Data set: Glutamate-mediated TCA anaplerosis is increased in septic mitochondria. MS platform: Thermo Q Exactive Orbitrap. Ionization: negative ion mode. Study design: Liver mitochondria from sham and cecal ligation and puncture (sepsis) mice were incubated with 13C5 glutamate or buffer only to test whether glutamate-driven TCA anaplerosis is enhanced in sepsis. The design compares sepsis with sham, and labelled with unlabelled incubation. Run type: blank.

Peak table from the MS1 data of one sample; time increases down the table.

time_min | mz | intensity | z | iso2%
30.83 | 346.287 | 4.1e5 | - | -
30.83 | 745.649 | 2.3e5 | 1 | -
30.83 | 495.380 | 1.7e5 | - | -
30.83 | 459.382 | 1.6e5 | - | -
30.83 | 403.196 | 1.2e5 | - | -
30.83 | 486.429 | 1.2e5 | - | -
30.84 | 337.206 | 2.1e6 | 1 | -
30.85 | 213.075 | 1.7e5 | - | -
30.85 | 557.491 | 1.2e5 | - | -
30.86 | 371.293 | 2.5e5 | - | -
30.86 | 325.312 | 1.8e5 | - | -
30.87 | 301.218 | 1.4e5 | - | -
30.88 | 301.161 | 8.6e5 | 1 | -
30.88 | 407.312 | 1.4e5 | - | -
30.89 | 377.274 | 3.7e5 | - | -
30.89 | 603.504 | 1.5e5 | - | -
30.90 | 214.071 | 8.8e5 | - | -
30.91 | 346.287 | 5.2e5 | - | -
30.91 | 514.424 | 1.6e5 | - | -
30.91 | 317.213 | 1.5e5 | - | -
30.91 | 407.312 | 1.4e5 | - | -
30.91 | 329.282 | 1.3e5 | - | -
30.92 | 496.413 | 1.3e5 | - | -
30.94 | 469.366 | 1.4e5 | - | -
30.95 | 487.413 | 1.7e5 | - | -
30.95 | 271.171 | 1.5e5 | - | -
30.95 | 351.255 | 1.4e5 | - | -
30.97 | 339.189 | 4.5e5 | - | -
30.97 | 300.263 | 2.2e5 | - | -
30.97 | 339.186 | 1.5e5 | - | -
30.98 | 747.517 | 4.4e5 | - | -
30.98 | 671.475 | 4.0e5 | - | -
30.98 | 344.281 | 1.5e5 | - | -
30.99 | 421.204 | 7.3e5 | 1 | -
30.99 | 363.328 | 4.5e5 | - | -
30.99 | 393.295 | 2.7e5 | - | -
30.99 | 500.408 | 2.1e5 | 1 | -
31.00 | 299.235 | 1.7e6 | 1 | -
31.00 | 213.187 | 1.5e6 | 1 | -
31.00 | 299.260 | 1.2e6 | - | -
31.00 | 150.002 | 7.0e5 | - | -
31.00 | 346.287 | 5.2e5 | - | -
31.00 | 440.387 | 3.4e5 | - | -
31.00 | 183.012 | 1.6e5 | - | -
31.00 | 476.364 | 1.5e5 | - | -
31.00 | 111.082 | 1.4e5 | - | -
31.00 | 120.931 | 1.2e5 | - | -
31.01 | 415.355 | 1.8e6 | 1 | -
31.01 | 240.234 | 5.6e5 | - | -
31.01 | 451.350 | 1.7e5 | - | -
31.01 | 413.272 | 1.6e5 | - | -
31.01 | 391.310 | 1.5e5 | - | -
31.02 | 428.282 | 1.1e6 | 1 | -
31.02 | 272.224 | 3.3e5 | - | -
31.02 | 672.478 | 1.3e5 | - | -
31.03 | 212.166 | 6.3e5 | 1 | -
31.03 | 545.474 | 1.7e5 | - | -
31.03 | 772.520 | 1.4e5 | - | -
31.04 | 225.187 | 8.9e5 | 1 | -
31.04 | 694.482 | 2.0e5 | - | -
31.04 | 257.224 | 1.4e5 | - | -
31.06 | 468.284 | 6.1e5 | 1 | -
31.06 | 415.383 | 2.6e5 | - | -
31.06 | 353.232 | 1.6e5 | - | -
31.06 | 364.331 | 1.4e5 | - | -
31.07 | 335.246 | 2.5e6 | 1 | -
31.07 | 269.249 | 1.7e6 | 1 | -
31.07 | 381.233 | 1.1e6 | 1 | -
31.07 | 441.265 | 7.2e5 | 1 | 34
31.07 | 455.329 | 2.7e6 | 1 | 4
31.07 | 401.132 | 7.1e5 | 1 | 15
31.07 | 650.548 | 4.4e5 | 1 | -
31.07 | 461.153 | 3.0e5 | - | -
31.07 | 283.240 | 2.4e5 | - | -
31.07 | 236.178 | 2.1e5 | - | -
31.07 | 400.308 | 2.0e5 | - | -
31.08 | 590.528 | 1.6e5 | - | -
31.08 | 518.325 | 1.4e5 | - | -
31.08 | 313.276 | 1.4e5 | - | -
31.09 | 414.379 | 1.9e6 | - | -
31.09 | 544.471 | 5.1e5 | - | -
31.09 | 449.353 | 5.0e5 | - | -
31.09 | 299.271 | 3.5e5 | - | -
31.09 | 407.312 | 1.4e5 | - | -
31.09 | 520.427 | 1.3e5 | - | -
31.09 | 437.109 | 1.2e5 | - | -
31.10 | 417.335 | 1.2e6 | 1 | -
31.10 | 346.287 | 4.8e5 | - | -
31.10 | 238.344 | 2.2e5 | - | -
31.10 | 315.255 | 1.6e5 | - | -
31.11 | 371.318 | 2.3e5 | - | -
31.11 | 411.324 | 1.4e5 | - | -
31.11 | 626.549 | 1.3e5 | - | -
31.12 | 277.182 | 1.5e5 | - | -
31.13 | 653.302 | 1.4e5 | - | -
31.13 | 360.266 | 1.3e5 | - | -
31.13 | 746.652 | 1.2e5 | - | -
31.14 | 554.528 | 3.3e5 | - | -
31.14 | 443.387 | 1.9e5 | - | -
31.14 | 314.177 | 1.2e5 | - | -
